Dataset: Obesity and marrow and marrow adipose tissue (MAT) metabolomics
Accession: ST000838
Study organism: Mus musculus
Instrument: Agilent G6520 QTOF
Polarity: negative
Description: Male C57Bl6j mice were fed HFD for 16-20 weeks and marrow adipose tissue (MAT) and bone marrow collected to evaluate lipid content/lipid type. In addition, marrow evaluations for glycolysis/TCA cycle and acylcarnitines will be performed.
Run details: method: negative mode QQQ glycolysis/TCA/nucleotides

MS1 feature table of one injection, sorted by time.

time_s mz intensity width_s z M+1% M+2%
662 253.010 1.2e3 12 - - -
662 390.130 1.0e3 103 - - -
664 473.257 8.8e2 6 - - -
664 338.903 8.6e2 10 - - -
664 729.360 8.5e2 15 - - -
664 289.099 8.1e2 14 - - -
664 504.274 8.1e2 14 - - -
665 389.126 1.3e3 8 - - -
665 519.276 7.7e2 15 - - -
666 134.866 1.4e3 29 - - -
667 250.041 1.4e3 35 - - -
669 460.230 9.0e2 21 - - -
670 380.979 1.4e3 25 - - -
670 445.231 1.0e3 54 - - -
670 471.258 9.6e2 75 - - -
670 346.095 9.3e2 20 - - -
671 250.047 1.5e3 11 - - -
671 517.279 1.2e3 90 - - -
671 516.277 9.0e2 14 - - -
671 543.282 8.2e2 9 - - -
671 474.254 8.2e2 5 - - -
671 699.356 8.1e2 37 - - -
672 198.956 1.3e3 104 - - -
672 729.356 7.8e2 16 - - -
673 317.096 1.2e3 25 - - -
673 132.869 1.0e3 88 - - -
673 490.277 1.0e3 26 - - -
673 367.066 8.4e2 32 - - -
674 177.041 1.3e3 14 - - -
674 257.824 8.6e2 5 - - -
674 468.239 7.8e2 8 - - -
674 275.056 7.8e2 60 - - -
675 500.257 8.7e2 15 - - -
675 505.282 7.8e2 12 - - -
676 211.934 1.5e3 116 - - -
676 463.269 1.2e3 21 - - -
676 432.266 7.9e2 7 - - -
677 316.066 1.7e3 47 - - -
677 134.893 1.2e3 12 - - -
677 474.240 1.0e3 6 - - -
677 431.181 8.3e2 10 - - -
677 415.179 8.3e2 16 - - -
677 419.216 7.7e2 7 - - -
678 488.277 1.6e3 72 - - -
678 531.293 9.9e2 25 - - -
678 219.848 8.0e2 66 - - -
679 330.975 1.4e3 67 - - -
679 195.036 1.1e3 69 - - -
679 291.100 9.1e2 54 - - -
679 516.287 7.7e2 21 - - -
680 276.051 1.7e3 7 - - -
680 380.908 8.7e2 90 - - -
680 263.061 8.6e2 7 - - -
680 196.996 8.0e2 47 - - -
681 289.094 9.9e2 12 - - -
681 235.925 8.6e2 52 - - -
681 753.383 7.7e2 7 - - -
682 472.249 1.7e3 123 - - -
682 370.872 8.4e2 61 - - -
682 331.922 7.8e2 28 - - -
682 230.988 7.8e2 16 - - -
683 304.069 1.1e3 7 - - -
683 253.013 1.1e3 13 - - -
684 250.044 1.2e3 26 - - -
685 332.918 1.1e3 21 - - -
685 517.288 1.1e3 6 - - -
685 134.892 1.1e3 7 - - -
685 490.280 9.2e2 14 - - -
685 358.156 7.6e2 12 - - -
686 380.975 1.0e3 9 - - -
687 275.108 1.2e3 102 - - -
687 360.144 7.6e2 21 - - -
688 177.041 1.1e3 24 - - -
688 281.251 1.1e3 165 - - -
688 372.134 8.6e2 14 - - -
688 280.985 7.7e2 17 - - -
689 474.249 1.1e3 17 - - -
689 346.099 1.1e3 31 - - -
689 268.089 7.9e2 18 - - -
689 340.041 7.9e2 13 - - -
690 517.280 1.2e3 11 - - -
690 416.270 8.4e2 54 - - -
690 330.090 7.7e2 42 - - -
691 276.053 1.6e3 134 - - -
692 545.294 7.9e2 43 - - -
694 531.297 1.1e3 22 - - -
695 472.252 1.4e3 13 - - -
695 297.031 9.9e2 69 - - -
695 471.262 8.9e2 16 - - -
696 444.243 1.6e3 108 - - -
696 505.274 9.1e2 28 - - -
697 530.308 8.7e2 12 - - -
697 440.876 8.6e2 45 - - -
698 388.136 1.7e3 33 - - -
698 403.004 9.9e2 10 - - -
699 332.922 1.2e3 23 - - -
699 293.892 8.9e2 15 - - -
700 128.035 1.1e3 92 - - -
700 270.903 1.1e3 6 - - -
700 209.063 8.9e2 8 - - -
